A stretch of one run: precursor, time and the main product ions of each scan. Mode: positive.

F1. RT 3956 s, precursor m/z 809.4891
peaks = [(184.0732, 100), (626.5831, 46), (146.9816, 25), (124.9995, 6), (185.0767, 5), (750.5759, 4), (586.5888, 3), (603.5333, 3)]

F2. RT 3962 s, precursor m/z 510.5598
peaks = [(296.3210, 100), (254.2420, 69), (282.3251, 34), (268.2534, 26), (300.3443, 15), (198.2090, 8), (258.2385, 8), (297.2988, 6), (255.2797, 5), (226.1515, 4), (328.3952, 4), (240.3036, 2)]

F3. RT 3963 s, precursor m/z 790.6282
peaks = [(184.0096, 100), (605.6798, 23), (184.9695, 11), (666.7261, 6), (649.7962, 6), (772.8394, 3), (771.8565, 2), (186.0041, 2)]

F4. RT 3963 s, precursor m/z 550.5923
peaks = [(550.5869, 100), (284.2950, 11), (300.3264, 3), (326.3420, 2), (298.3104, 2), (270.2794, 2), (242.2484, 2), (312.3261, 1), (294.3153, 1), (340.3577, 1), (256.2641, 1), (228.2323, 1), (298.2733, 1)]

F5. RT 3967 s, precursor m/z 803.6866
peaks = [(184.0376, 100), (662.7698, 59), (785.8478, 20), (185.0317, 18), (784.9161, 7), (661.9865, 6), (186.0473, 6), (679.8233, 4), (678.7814, 3), (760.7547, 2)]

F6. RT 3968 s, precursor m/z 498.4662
peaks = [(498.4663, 100), (479.5384, 1), (269.3032, 1), (268.3001, 1), (297.3348, 1), (241.2721, 1), (296.3299, 1), (240.2684, 1)]

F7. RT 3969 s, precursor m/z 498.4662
peaks = [(481.5694, 100), (268.2590, 69), (240.2257, 68), (339.4018, 47), (340.4134, 40), (241.2995, 39), (338.6878, 30), (483.5065, 21)]

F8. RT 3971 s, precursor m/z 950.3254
peaks = [(251.0948, 100), (225.0430, 66), (223.0636, 62), (221.0842, 30), (184.0733, 20), (281.0511, 19), (299.0613, 17), (239.0949, 16), (149.0448, 15), (207.0323, 14), (355.0706, 9), (209.0115, 5), (359.0269, 4), (295.1039, 3), (167.0555, 3), (177.0755, 3), (147.0660, 3), (227.0217, 2)]

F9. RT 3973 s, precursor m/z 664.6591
peaks = [(608.4507, 100), (646.7213, 51), (552.4200, 19), (607.4247, 17), (647.7534, 16), (629.6629, 7), (551.5421, 5)]

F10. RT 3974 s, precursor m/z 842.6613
peaks = [(184.0056, 100), (701.7762, 73), (824.9101, 12), (783.6690, 9), (657.7885, 6), (795.7204, 4), (823.9305, 4)]

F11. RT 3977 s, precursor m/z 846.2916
peaks = [(221.0844, 100), (225.0431, 68), (149.0449, 48), (239.0950, 39), (281.0511, 33), (299.0618, 33), (295.1031, 26), (207.0325, 12), (355.0700, 12), (369.1219, 8), (167.0555, 8), (147.0656, 8), (209.0116, 4), (313.1134, 4), (285.0095, 3), (341.0167, 3), (359.0286, 3), (227.0225, 2)]

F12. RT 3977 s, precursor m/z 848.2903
peaks = [(221.0845, 100), (225.0431, 70), (149.0449, 58), (239.0951, 37), (299.0618, 27), (281.0512, 27), (222.0849, 26), (295.1033, 23), (223.0807, 20), (227.0390, 16), (226.0435, 15), (207.0326, 12), (282.0519, 10), (283.0487, 10), (240.0954, 10), (167.0554, 9), (300.0620, 9), (355.0705, 8)]

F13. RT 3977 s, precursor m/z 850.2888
peaks = [(221.0843, 100), (184.0733, 83), (225.0429, 73), (149.0448, 64), (223.0808, 53), (222.0847, 45), (239.0948, 40), (227.0393, 36), (226.0432, 30), (281.0510, 26), (283.0487, 26), (301.0590, 25), (241.0914, 24), (299.0616, 23), (151.0415, 21), (240.0959, 19), (297.1003, 18), (282.0510, 17)]

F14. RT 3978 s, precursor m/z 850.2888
peaks = [(371.1223, 100), (221.0417, 70), (297.0678, 61), (223.0146, 60), (295.0352, 59), (370.1292, 46), (222.0425, 43), (790.7501, 42), (369.0591, 38), (296.0568, 35), (372.1022, 35), (373.2104, 32), (283.0138, 28), (833.3827, 26), (224.9633, 22), (281.0016, 21), (206.9516, 21), (208.9488, 20)]

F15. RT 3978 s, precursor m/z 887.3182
peaks = [(827.7764, 100), (868.8425, 87), (869.8049, 71), (828.8318, 51), (826.6904, 38), (632.7938, 19), (635.4915, 17), (184.1919, 16), (310.0813, 16), (605.5770, 14), (853.1404, 13), (784.0167, 11), (825.8887, 11), (661.6796, 11), (563.8081, 11), (504.6057, 11), (799.1572, 10), (603.5870, 10)]

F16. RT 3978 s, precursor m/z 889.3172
peaks = [(829.7098, 100), (830.7230, 55), (871.8329, 42), (870.9737, 37), (706.8547, 29), (705.6967, 27), (620.5942, 16), (741.7885, 13), (604.0045, 12), (777.7112, 11), (741.0262, 10), (667.8064, 8), (799.3175, 7), (770.7875, 7), (828.4500, 7), (859.6281, 7), (504.7468, 7), (804.7436, 7)]

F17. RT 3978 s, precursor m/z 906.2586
peaks = [(355.0700, 100), (359.0284, 71), (221.0843, 69), (341.0175, 67), (149.0448, 48), (281.0510, 43), (225.0429, 41), (299.0617, 37), (429.0883, 30), (285.0096, 28), (239.0950, 24), (415.0364, 18), (400.9846, 16), (266.9988, 8), (207.0323, 8), (167.0555, 7), (344.9760, 7), (418.9933, 7)]

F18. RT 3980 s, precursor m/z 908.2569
peaks = [(355.0699, 100), (221.0844, 89), (149.0447, 72), (341.0172, 72), (359.0281, 68), (357.0672, 54), (225.0429, 53), (281.0506, 50), (299.0615, 47), (356.0704, 44), (361.0260, 41), (239.0949, 36), (343.0160, 36), (285.0094, 36), (360.0288, 27), (342.0175, 27), (429.0888, 24), (431.0871, 23)]

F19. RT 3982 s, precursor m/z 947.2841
peaks = [(886.7761, 100), (930.0258, 99), (928.9909, 92), (887.7183, 75), (861.8929, 62), (862.8494, 58), (888.7643, 41), (835.9841, 36), (855.0729, 32), (492.5529, 27), (864.6786, 26), (893.5497, 26), (631.8105, 25), (911.0137, 25), (763.8025, 25), (865.7722, 25), (912.1025, 22), (815.8926, 22)]

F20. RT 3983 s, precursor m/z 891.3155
peaks = [(184.0733, 100), (146.9822, 9), (604.4319, 5), (356.8141, 5), (443.7846, 5), (128.1597, 5), (885.4304, 5), (145.9765, 4), (107.9181, 4), (671.2943, 4), (279.8090, 4), (170.0135, 4)]

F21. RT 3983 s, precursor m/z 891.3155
peaks = [(831.6812, 100), (873.2985, 48), (832.7051, 47), (760.8112, 23), (707.7676, 23), (708.8488, 12), (809.8121, 11), (607.4726, 11), (806.7211, 10), (522.6844, 8), (729.8160, 8), (856.1581, 8), (834.7966, 8), (653.6024, 8), (497.5284, 7), (875.3427, 7), (184.0236, 6), (579.6496, 6)]

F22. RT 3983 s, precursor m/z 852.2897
peaks = [(184.0732, 100), (149.0448, 11), (227.0393, 10), (185.0770, 9), (225.0430, 8), (223.0803, 8), (222.0848, 7), (221.0842, 7), (226.0428, 5), (301.0591, 5), (124.9994, 5), (283.0470, 5), (292.3000, 5), (151.0418, 5), (228.0393, 3), (241.0918, 3), (239.0944, 3), (224.0813, 3)]

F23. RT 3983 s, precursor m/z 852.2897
peaks = [(792.6877, 100), (222.9837, 94), (371.1076, 90), (184.0050, 89), (373.1613, 76), (297.0497, 66), (298.0588, 54), (372.1111, 51), (671.7602, 48), (370.1747, 47), (296.0492, 43), (221.0054, 43), (222.0034, 39), (711.6479, 37), (295.1121, 36), (299.0586, 35), (793.6319, 35), (224.0927, 35)]

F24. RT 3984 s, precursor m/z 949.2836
peaks = [(889.8019, 100), (864.8356, 43), (863.7614, 35), (932.0670, 33), (264.3244, 31), (520.6370, 22), (931.0415, 18), (890.8753, 18), (651.5678, 16), (765.6904, 15), (838.8984, 12), (580.7529, 11), (583.6730, 10), (801.8650, 9), (810.7599, 9), (817.8168, 9), (518.6760, 9), (553.5959, 9)]

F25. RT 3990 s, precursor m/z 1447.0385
peaks = [(853.7537, 100), (871.7184, 98), (873.7286, 94), (820.7156, 82), (1043.8351, 53), (1412.1520, 52), (851.7242, 51), (1273.2120, 51), (846.6313, 49), (1429.8645, 40), (835.7784, 38), (875.5944, 36), (599.7002, 34), (818.9077, 33), (843.8380, 32), (828.5673, 32), (868.8524, 32), (711.2568, 31)]

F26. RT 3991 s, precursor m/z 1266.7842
peaks = [(1249.8529, 100), (1208.2467, 61), (984.0562, 39), (627.4186, 39), (1079.9885, 38), (1009.4438, 36), (939.0370, 35), (842.8607, 34), (628.6099, 34), (1189.8690, 33), (1224.2379, 31), (1103.7333, 31), (1203.0527, 29), (1044.7817, 28), (1251.7994, 27), (633.7346, 26), (977.3459, 23), (1154.3777, 23)]

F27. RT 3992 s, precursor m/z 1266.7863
peaks = [(1249.2957, 100), (639.7029, 38), (1236.2937, 37), (1248.2040, 33), (996.2031, 33), (1199.1400, 29), (1224.8875, 28), (575.6635, 27), (615.6601, 25), (1099.0942, 22), (352.3327, 19), (586.4630, 19), (788.7411, 19), (616.3665, 19), (940.0668, 19), (684.8137, 18), (741.6132, 17), (642.5082, 17)]

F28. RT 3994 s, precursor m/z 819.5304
peaks = [(445.5262, 100), (802.3468, 28), (322.0082, 26), (760.6708, 18), (184.0046, 17), (185.0281, 11), (634.7673, 11), (186.0187, 8), (801.1329, 8), (759.7815, 4), (462.6866, 4), (636.8147, 3), (678.8006, 3), (800.5042, 3), (349.3816, 3), (461.5064, 2), (235.2369, 2), (279.3514, 2)]

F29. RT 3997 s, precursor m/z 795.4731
peaks = [(421.5180, 100), (183.9548, 80), (735.5919, 78), (736.6832, 53), (403.4652, 49), (654.7505, 23), (340.0385, 17), (776.9347, 14), (777.8361, 14), (614.6345, 10), (778.5157, 10), (612.7659, 8), (653.7375, 6), (738.8612, 6), (737.5972, 6), (611.6556, 5), (739.7794, 5), (264.1613, 5)]

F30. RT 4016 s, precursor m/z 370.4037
peaks = [(352.4132, 100), (353.4379, 12), (244.1667, 2)]

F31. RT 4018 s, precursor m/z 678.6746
peaks = [(264.2685, 100), (184.0734, 47), (660.7101, 25), (282.2810, 22), (448.0662, 14), (227.1527, 13), (159.2043, 13), (364.8187, 13), (545.1054, 13), (201.1670, 12), (637.1895, 12), (301.2793, 12), (389.7979, 11), (156.9770, 11), (562.2524, 11), (333.8248, 11), (274.2289, 10), (221.2074, 10)]

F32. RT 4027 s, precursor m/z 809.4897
peaks = [(435.4401, 100), (417.4393, 57), (750.6460, 40), (339.9923, 15), (749.5613, 12), (792.5341, 9), (791.9048, 6), (183.9826, 5), (626.6500, 4), (790.7134, 2), (625.6386, 2)]

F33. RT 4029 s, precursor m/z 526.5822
peaks = [(507.7736, 100), (508.8324, 6)]

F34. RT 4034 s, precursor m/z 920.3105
peaks = [(221.0844, 100), (225.0430, 75), (149.0448, 51), (239.0950, 41), (281.0511, 38), (299.0617, 36), (295.1031, 24), (207.0323, 14), (355.0700, 13), (167.0555, 9), (147.0656, 8), (369.1216, 8), (209.0116, 5), (285.0099, 4), (313.1135, 3), (359.0288, 3), (184.0734, 3), (341.0172, 3)]

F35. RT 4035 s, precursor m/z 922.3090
peaks = [(221.0844, 100), (225.0430, 73), (149.0448, 55), (239.0949, 39), (281.0513, 31), (299.0616, 31), (222.0848, 23), (223.0811, 21), (295.1030, 19), (226.0431, 17), (207.0323, 13), (227.0388, 13), (167.0553, 11), (301.0593, 10), (283.0486, 10), (300.0621, 10), (282.0518, 10), (240.0953, 9)]

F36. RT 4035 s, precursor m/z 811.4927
peaks = [(435.4680, 100), (437.5215, 59), (417.4885, 51), (436.4249, 44), (751.6848, 42), (752.6630, 31), (794.6967, 24), (342.0134, 21), (340.0928, 21), (184.0562, 14), (341.0765, 12), (793.6509, 11), (305.8199, 7), (376.3406, 6), (363.3858, 4), (561.3683, 4), (181.0827, 4), (349.6790, 4)]

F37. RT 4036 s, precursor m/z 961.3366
peaks = [(943.8035, 100), (944.8665, 50), (925.8912, 29), (902.8943, 14), (926.9342, 10), (900.8477, 8), (842.8679, 6), (901.8101, 6), (778.8571, 5), (836.7888, 5), (639.6066, 5), (841.6944, 3), (635.8814, 3), (831.2534, 3), (661.2324, 3), (837.7899, 2), (811.7038, 2), (909.2977, 2)]

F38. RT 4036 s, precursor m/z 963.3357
peaks = [(945.9354, 100), (903.7167, 83), (946.9075, 83), (820.8294, 27), (902.8484, 26), (928.8340, 23), (838.8882, 22), (877.6503, 18), (878.7443, 17), (927.7335, 16), (833.6690, 16), (641.5496, 16), (920.8523, 16), (571.7610, 14), (813.6902, 14), (526.1284, 13), (944.9553, 13), (822.2255, 12)]

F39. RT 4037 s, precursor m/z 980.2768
peaks = [(221.0843, 100), (355.0699, 98), (281.0511, 97), (359.0285, 95), (299.0618, 94), (341.0176, 92), (149.0448, 85), (225.0430, 68), (415.0367, 54), (239.0950, 40), (285.0096, 39), (429.0880, 28), (344.9765, 20), (400.9851, 18), (167.0555, 16), (147.0656, 15), (207.0325, 10), (266.9990, 10)]

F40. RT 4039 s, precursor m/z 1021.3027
peaks = [(962.7526, 100), (963.8026, 43), (390.0880, 38), (331.0444, 20), (525.7839, 19), (524.8409, 15), (496.7624, 15), (497.7227, 14), (526.7106, 13), (838.7228, 12), (1004.0227, 10), (1005.2214, 9), (866.8812, 5), (839.8363, 5), (961.3942, 4), (986.0479, 4), (931.7360, 3), (964.9684, 3)]

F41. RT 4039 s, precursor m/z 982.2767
peaks = [(149.0449, 100), (221.0843, 88), (281.0511, 73), (299.0616, 73), (341.0172, 70), (355.0699, 68), (359.0285, 67), (225.0430, 60), (239.0948, 41), (357.0680, 33), (356.0704, 33), (285.0101, 32), (415.0371, 31), (361.0254, 30), (343.0154, 29), (282.0514, 28), (342.0177, 28), (360.0291, 28)]

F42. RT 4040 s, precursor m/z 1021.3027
peaks = [(330.9607, 100), (390.0340, 96), (525.5801, 52), (496.5463, 47), (389.0334, 46), (497.5485, 44), (184.0733, 42), (329.9599, 41), (524.5757, 40), (820.5844, 26), (328.9589, 17), (388.0302, 16), (838.5995, 11), (819.5869, 11), (808.5846, 11), (962.5930, 11), (250.2550, 7), (264.2663, 7)]

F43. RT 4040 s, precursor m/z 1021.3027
peaks = [(962.7166, 100), (496.6817, 80), (524.6396, 70), (525.7244, 70), (961.5933, 62), (390.1025, 32), (389.0524, 22), (330.9921, 17), (838.7831, 16), (837.7333, 16), (329.0054, 11), (1003.7828, 11), (329.9041, 11), (1002.9666, 9), (388.0909, 7), (613.7366, 5), (820.8070, 5), (741.6838, 4)]

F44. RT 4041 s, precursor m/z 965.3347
peaks = [(905.8101, 100), (947.9907, 82), (904.8650, 81), (946.8613, 77), (656.6675, 70), (655.7210, 65), (291.3265, 30), (843.3021, 25), (782.8275, 18), (863.0365, 17), (906.6518, 15), (683.4882, 15), (347.2751, 14), (949.0872, 14), (888.0734, 13), (727.6896, 12), (881.8008, 12), (860.8263, 11)]

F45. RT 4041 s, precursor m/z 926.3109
peaks = [(221.0844, 100), (223.0809, 84), (149.0448, 82), (225.0430, 78), (227.0394, 70), (222.0850, 55), (301.0590, 40), (151.0415, 40), (239.0950, 40), (184.0734, 39), (226.0430, 38), (241.0918, 37), (283.0483, 33), (281.0512, 27), (299.0615, 24), (224.0824, 24), (297.1003, 23), (240.0956, 21)]

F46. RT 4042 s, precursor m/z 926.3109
peaks = [(371.1462, 100), (372.1436, 84), (373.1671, 80), (221.0193, 74), (297.0910, 72), (222.0434, 55), (370.2291, 55), (223.0378, 51), (295.0367, 48), (296.0889, 48), (908.9268, 44), (369.1641, 41), (866.7551, 40), (283.1035, 39), (907.8566, 38), (299.1955, 37), (298.1994, 33), (225.0569, 32)]

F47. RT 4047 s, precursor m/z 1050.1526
peaks = [(525.6833, 100), (524.7580, 56), (526.6362, 48)]

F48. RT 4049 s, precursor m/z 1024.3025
peaks = [(964.7446, 100), (1006.1323, 67), (965.8107, 61), (1007.0786, 32), (917.9479, 21), (880.6715, 18), (994.1055, 16), (1005.4826, 16), (938.1954, 15), (962.6744, 15), (950.0114, 15), (980.1415, 15), (891.9610, 14), (1016.1205, 13), (1014.1973, 12), (988.2748, 12), (820.5953, 12), (576.5819, 11)]

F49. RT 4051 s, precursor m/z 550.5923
peaks = [(532.6929, 100), (533.6718, 43), (267.2809, 31), (296.3559, 26), (294.3243, 25), (284.3531, 14), (295.3484, 8), (300.3355, 6), (531.7578, 6), (268.3170, 5), (495.4311, 3)]

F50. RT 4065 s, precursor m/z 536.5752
peaks = [(519.0185, 100), (519.8378, 35), (503.1287, 29), (281.1577, 13), (299.1387, 9), (504.2255, 9), (282.2228, 6), (494.8097, 5)]

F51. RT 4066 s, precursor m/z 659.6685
peaks = [(641.7443, 100), (281.2148, 13), (623.7149, 13), (365.3136, 12), (351.3516, 10), (407.2983, 10), (309.2762, 9), (323.2831, 9), (435.5111, 9), (421.4267, 8), (337.2971, 8), (379.4318, 8), (519.6110, 8), (449.4798, 8), (295.3051, 8), (267.2014, 7), (613.7280, 7), (393.3537, 7)]

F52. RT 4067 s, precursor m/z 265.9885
peaks = [(249.1945, 100), (169.0464, 23), (221.2294, 18), (139.0848, 14), (207.0818, 9), (209.0974, 8), (185.2070, 7), (222.2828, 7), (167.1857, 7), (182.1104, 7), (121.0657, 7), (181.1841, 7), (211.2686, 5), (219.1648, 5), (84.9855, 4), (208.2077, 4), (206.1646, 4), (81.0710, 4)]

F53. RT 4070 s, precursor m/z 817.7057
peaks = [(184.0452, 100), (799.8715, 28), (185.0173, 25), (186.0204, 9), (798.9691, 2)]

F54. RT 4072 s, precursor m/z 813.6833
peaks = [(184.0223, 100), (795.7941, 27), (753.7068, 13), (754.6846, 5), (629.7111, 3)]

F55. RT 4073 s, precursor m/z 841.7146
peaks = [(183.9678, 100), (823.8048, 29), (782.7534, 10), (781.7130, 8), (764.7256, 3), (794.6658, 3)]

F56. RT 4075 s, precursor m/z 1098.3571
peaks = [(225.0429, 100), (251.0952, 77), (223.0635, 55), (490.3075, 34), (252.0952, 22), (207.0311, 21), (221.0839, 21), (149.0448, 20), (281.0511, 20), (224.0644, 17), (226.0431, 16), (299.0630, 13), (209.0124, 10), (300.0604, 9), (239.0948, 9), (613.4581, 8), (208.0304, 7), (167.0555, 7)]

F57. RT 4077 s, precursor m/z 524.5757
peaks = [(506.6903, 100), (296.3661, 45), (268.3246, 39), (507.6722, 13), (272.3174, 3)]

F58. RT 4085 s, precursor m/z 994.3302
peaks = [(221.0843, 100), (225.0429, 76), (149.0448, 47), (239.0950, 43), (281.0510, 39), (299.0616, 36), (295.1029, 20), (207.0324, 14), (355.0701, 13), (167.0555, 8), (147.0656, 8), (369.1210, 7), (209.0114, 6), (285.0096, 4), (359.0279, 3), (313.1151, 3), (341.0165, 2), (227.0227, 2)]

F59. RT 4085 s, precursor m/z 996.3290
peaks = [(221.0842, 100), (225.0429, 80), (149.0448, 59), (239.0948, 43), (299.0618, 33), (281.0508, 31), (222.0845, 23), (227.0392, 17), (223.0805, 16), (295.1020, 15), (226.0426, 14), (207.0321, 14), (282.0506, 13), (300.0642, 12), (167.0554, 11), (355.0690, 11), (147.0654, 9), (301.0594, 9)]

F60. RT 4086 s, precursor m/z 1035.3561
peaks = [(1017.9949, 100), (768.5985, 38), (947.9028, 37), (431.3640, 36), (473.5503, 32), (639.4916, 27), (851.8450, 27), (976.6513, 26), (977.3027, 24), (916.8820, 24), (999.8719, 22), (1017.0844, 22), (928.9647, 22), (525.7679, 21), (890.1013, 20), (936.8279, 20), (404.2502, 18), (483.1794, 18)]

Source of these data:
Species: Homo sapiens
Mass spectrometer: LTQ Orbitrap Velos
This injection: treatment: icMERS-CoV infection; method: lipidomics LC-MS/MS, positive mode, HSS T3, LTQ Orbitrap Velos; material: primary lung fibroblasts; time: 12 h
Data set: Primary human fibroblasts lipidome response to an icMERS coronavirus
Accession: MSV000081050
